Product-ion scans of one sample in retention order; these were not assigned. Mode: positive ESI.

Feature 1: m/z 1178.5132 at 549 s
**DOMINANT [50-100%]** 226.9510 362.9307 430.9158 498.9018 702.8638
**MAJOR [20-50%]** 226.8610 242.9272 252.1231 287.0463 294.9508 295.3635 356.1800 359.1573 365.2820 488.8470 562.8014 618.7687 636.8749

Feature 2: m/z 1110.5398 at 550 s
**DOMINANT [50-100%]** 226.9515 362.9193
**MAJOR [20-50%]** 158.9648 430.9044 498.9016
**MINOR [5-20%]** 174.9363 195.0910 242.9241 294.8643 431.0369 432.3477 521.7787 634.8802 699.8500 702.8765 770.8192 829.8713 869.2155

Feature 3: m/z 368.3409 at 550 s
**DOMINANT [50-100%]** 146.0754 205.2124 287.2217 324.3221
**MAJOR [20-50%]** 130.0677 237.2287 301.9532 303.1406 314.2775 325.3264 339.1447 366.1955
**MINOR [5-20%]** 347.7828

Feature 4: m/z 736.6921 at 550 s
**DOMINANT [50-100%]** 226.9511
**MAJOR [20-50%]** 210.1165 242.9224
**MINOR [5-20%]** 228.9552 246.9640 278.0078 284.8454 301.1964 315.3050 358.8895 362.9150 362.9444 430.9183 539.2384 669.4711 683.1451 726.1383 733.4395

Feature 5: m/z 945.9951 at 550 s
**DOMINANT [50-100%]** 158.9613 197.9703 226.9521
**MAJOR [20-50%]** 139.0493 178.9975 237.9619 242.9257 246.9859 266.9731 404.8259 404.9260 437.1822 523.0706 583.8828 696.8469 818.5867 830.8233 944.0280

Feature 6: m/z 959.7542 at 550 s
**DOMINANT [50-100%]** 216.9241 226.9475 566.8876 955.8351
**MAJOR [20-50%]** 134.0285 145.9719 158.9640 243.9238 301.2100 304.1288 350.1135 362.9305 364.9357 584.8686 676.3990 756.4754 857.9565 869.8252

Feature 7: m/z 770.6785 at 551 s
**DOMINANT [50-100%]** 158.9634 226.9520
**MAJOR [20-50%]** 362.9252 430.9181
**MINOR [5-20%]** 109.0761 138.9788 193.1249 227.9413 292.9261 294.9344 313.6707 388.8569 565.1216 566.8972 634.1451 660.8218 735.9042 736.4117

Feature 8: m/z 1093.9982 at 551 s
**DOMINANT [50-100%]** 226.9516 366.9192 436.9863 470.7991 648.8335
**MAJOR [20-50%]** 175.0336 225.0360 258.9181 362.9176 364.9775 393.3003 502.9442 514.8821 518.7188 583.8679 716.1224 890.7100 1091.7876

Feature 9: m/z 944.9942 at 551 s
**DOMINANT [50-100%]** 158.9644 200.9721 226.9489 363.9213
**MAJOR [20-50%]** 248.1318 268.9603 291.8678 311.9178 326.9811 353.8960 362.9159 430.9209 431.8965 458.9091 540.7966 554.8266 702.8643 734.3286

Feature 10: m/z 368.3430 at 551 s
**DOMINANT [50-100%]** 173.1089 199.0273 230.9801 282.3315 324.3253 357.1758
**MAJOR [20-50%]** 191.9044
**MINOR [5-20%]** 327.9823

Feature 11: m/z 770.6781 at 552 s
**DOMINANT [50-100%]** 158.9628 226.9490
**MAJOR [20-50%]** 179.0000 226.8518 242.9301 245.1157 288.0855 296.8598 314.8808 333.4073 362.9318 363.9364 463.7693 506.9063 608.4154
**MINOR [5-20%]** 430.9125 736.4062 753.9921

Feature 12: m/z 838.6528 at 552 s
**DOMINANT [50-100%]** 226.9508 362.9220
**MAJOR [20-50%]** 158.9628 191.9319 243.9548 294.9427 306.8977 336.9087 361.1663 363.9326 835.0557
**MINOR [5-20%]** 217.0736 228.9549 264.9023 299.2030 579.5381 651.8379 805.5475

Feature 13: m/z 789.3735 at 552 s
**DOMINANT [50-100%]** 226.9510
**MAJOR [20-50%]** 109.0262 158.9593 174.9393 185.0683 242.9292 261.0777 279.1004 297.8585 308.1367 416.1843 460.8253 537.8893 623.3658 675.5295 717.6835 729.5126 759.4395

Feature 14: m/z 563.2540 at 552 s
**DOMINANT [50-100%]** 135.0023 158.9614 184.8058 220.9259 226.9454 246.8418 280.2853 282.1977 282.2713 285.8772 352.6914 371.1629 508.2873 529.8237 532.2590 561.3811 561.4108
**MAJOR [20-50%]** 542.9600

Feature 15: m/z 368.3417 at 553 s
**DOMINANT [50-100%]** 123.1198 140.1402 176.0725 311.3064 324.3280
**MAJOR [20-50%]** 191.1799 271.0269 282.2740 286.8404 315.1846 325.3097

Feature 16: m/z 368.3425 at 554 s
**DOMINANT [50-100%]** 105.0729 145.1436 191.0040 217.0503 324.3307 325.3252 342.2193 342.7939 354.1283
**MAJOR [20-50%]** 217.8015 299.1756 333.2477

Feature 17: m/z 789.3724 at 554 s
**DOMINANT [50-100%]** 226.9517 587.4949
**MAJOR [20-50%]** 158.9640 199.0049 206.0971 220.9319 242.9289 242.9582 243.9426 262.0725 262.9173 303.8999 310.8854 341.7077 443.2623 499.2556 784.7781 786.2452

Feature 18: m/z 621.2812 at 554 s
**DOMINANT [50-100%]** 128.9556 219.1046 226.9569 267.0966 268.2950 311.2856 335.0521 337.8484 361.8287 422.3052 528.2951 587.3502 601.3332 601.5480 601.6602 618.4672 618.8328 619.4251

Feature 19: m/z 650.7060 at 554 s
**DOMINANT [50-100%]** 106.9499 158.9615 608.4305 630.6720
**MAJOR [20-50%]** 151.1507 177.8411 221.1479 242.9179 243.9590 254.2955 283.2631 288.2885 311.2785 347.1483 593.1088 602.3439 631.0119 648.4181

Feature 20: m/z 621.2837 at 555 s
**DOMINANT [50-100%]** 107.9132 168.9732 226.9510 334.0657 601.3051 619.0113
**MAJOR [20-50%]** 242.9241 289.1035 289.1407 315.0718 333.2732 345.9036 369.2945 384.7668 412.8419 420.8383 619.3232 619.4117

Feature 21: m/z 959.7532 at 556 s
**DOMINANT [50-100%]** 226.9466 835.4877
**MAJOR [20-50%]** 158.9540 161.9159 172.0005 199.0975 242.9272 312.1465 317.2055 329.2308 346.1701 371.1632 448.2537 557.2344 571.3890 615.5104 663.5007 728.7415

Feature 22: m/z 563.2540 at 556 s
**DOMINANT [50-100%]** 158.9665 241.8799 263.8928 357.1459 372.2414 398.8734 537.8943 561.3480
**MAJOR [20-50%]** 228.0165 247.1235 371.1632 385.1729 445.2712
**MINOR [5-20%]** 249.0702 288.8497

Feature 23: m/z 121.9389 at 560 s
**DOMINANT [50-100%]** 106.0676 107.0725

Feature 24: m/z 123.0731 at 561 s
**DOMINANT [50-100%]** 106.0648 107.0721
**MAJOR [20-50%]** 108.0663

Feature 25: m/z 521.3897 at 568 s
**DOMINANT [50-100%]** 165.8214 214.9244 232.8928 246.9452 248.9226 258.0255 292.7798 315.7645 322.8700 367.8616 368.8241 383.3860 394.8294 415.1256 424.4962 441.9932 443.2283 444.4904

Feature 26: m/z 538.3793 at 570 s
**DOMINANT [50-100%]** 150.9648 170.9735 249.8968 250.9171 275.0753 322.8484 374.4638 381.3465 388.8411 395.4747 396.7812 432.4839 448.8014 451.4733 453.9471 454.9312 475.9519
**MAJOR [20-50%]** 339.9733

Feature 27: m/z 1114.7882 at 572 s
**DOMINANT [50-100%]** 194.0353 196.0323
**MAJOR [20-50%]** 195.0370
**MINOR [5-20%]** 99.1349 113.0717 119.0250 132.9831 144.8463 149.0076 176.0288 190.0480 221.9978 413.2663 495.2298 626.0671 925.5721 965.5570 1071.8947

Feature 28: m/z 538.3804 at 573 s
**DOMINANT [50-100%]** 123.1221 145.0189 176.9981 245.9298 278.8114 346.3478 347.8198 368.2892 386.7877 388.0765 395.4841 399.7006 441.7882 444.4653 455.0888 465.0006 479.7589 502.2529

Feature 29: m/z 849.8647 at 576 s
**DOMINANT [50-100%]** 808.0029
**MAJOR [20-50%]** 114.0728 120.0063 232.8229 305.1745 367.8272 443.9451 498.9132 563.9964 573.0981 591.1959 591.8445 614.1286 652.6364 670.6249 710.5945 713.6802 793.5054

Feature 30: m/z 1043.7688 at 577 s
**DOMINANT [50-100%]** 122.9973 124.9961
**MAJOR [20-50%]** 141.0086 150.9990 154.0913 195.0326 199.8649 288.0959 456.7291 549.5002 586.4005 591.8348 745.5134 767.6285 921.9868 945.0187 947.1735 1005.9753

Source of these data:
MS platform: maXis
Method: Bruker maXis qTOF, C18, positive ESI, data-dependent MS/MS
Extract: methanol
Run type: standard
Material: 5-(3-Furan-2-yl-acryloyl)-2,2-dimethyl-4,6-dioxo-cyclohexanecarboxylic acid methyl ester
Title: Pretwick Phytochemical Library (NIH)
Accession: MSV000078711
